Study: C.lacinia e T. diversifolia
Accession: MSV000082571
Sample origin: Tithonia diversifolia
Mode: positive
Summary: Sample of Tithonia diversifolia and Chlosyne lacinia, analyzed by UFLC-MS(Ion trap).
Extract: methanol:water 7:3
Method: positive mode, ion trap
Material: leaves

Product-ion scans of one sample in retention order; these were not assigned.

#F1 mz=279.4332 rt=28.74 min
149.1268, 38; 201.1100, 23; 204.8437, 3; 205.0282, 2; 219.1288, 100; 223.1484, 3; 247.3046, 2; 261.1854, 6

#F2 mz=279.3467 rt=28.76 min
149.1387, 26; 201.1167, 9; 205.0319, 21; 205.2289, 8; 215.1059, 7; 219.1338, 100; 261.1172, 7

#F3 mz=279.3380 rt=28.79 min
149.0983, 44; 201.1114, 24; 202.2108, 8; 205.1290, 33; 215.1492, 3; 219.1499, 100; 261.2109, 5

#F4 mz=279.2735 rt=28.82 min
149.1270, 39; 151.1173, 3; 201.1448, 22; 205.1595, 10; 215.2369, 4; 219.1076, 100; 260.2688, 3

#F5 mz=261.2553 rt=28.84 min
143.1778, 4; 161.1788, 5; 163.1478, 19; 173.0543, 31; 183.0542, 24; 197.1792, 5; 201.1796, 46; 203.0542, 34; 205.1793, 32; 215.1911, 100; 216.1789, 18; 219.2734, 9; 243.1559, 99

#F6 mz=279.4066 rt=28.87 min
149.1107, 44; 159.0547, 3; 201.1082, 7; 205.1426, 20; 219.1331, 100; 237.2799, 2; 261.1974, 5

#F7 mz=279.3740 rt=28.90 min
149.1339, 36; 201.1927, 13; 205.1183, 12; 219.1393, 100; 233.1797, 3; 238.0858, 3; 243.2390, 10; 261.2110, 5

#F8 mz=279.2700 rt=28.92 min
149.1495, 29; 191.1171, 3; 201.1026, 16; 205.1548, 32; 205.2393, 5; 219.1397, 100; 233.2227, 12; 237.9608, 4

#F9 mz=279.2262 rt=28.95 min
149.1161, 33; 173.1790, 9; 194.0543, 2; 201.0910, 13; 204.1477, 3; 204.7883, 4; 205.1305, 12; 219.1536, 100; 263.1172, 3

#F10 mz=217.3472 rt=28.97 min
121.2077, 100; 133.1449, 27; 171.2104, 68

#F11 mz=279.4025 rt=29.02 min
149.1207, 32; 187.2416, 3; 201.0645, 16; 205.0637, 23; 219.1277, 100; 243.1167, 2

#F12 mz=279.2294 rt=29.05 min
149.1609, 48; 191.2342, 7; 201.1201, 16; 205.1107, 17; 219.1143, 100; 251.1486, 4; 261.2107, 3
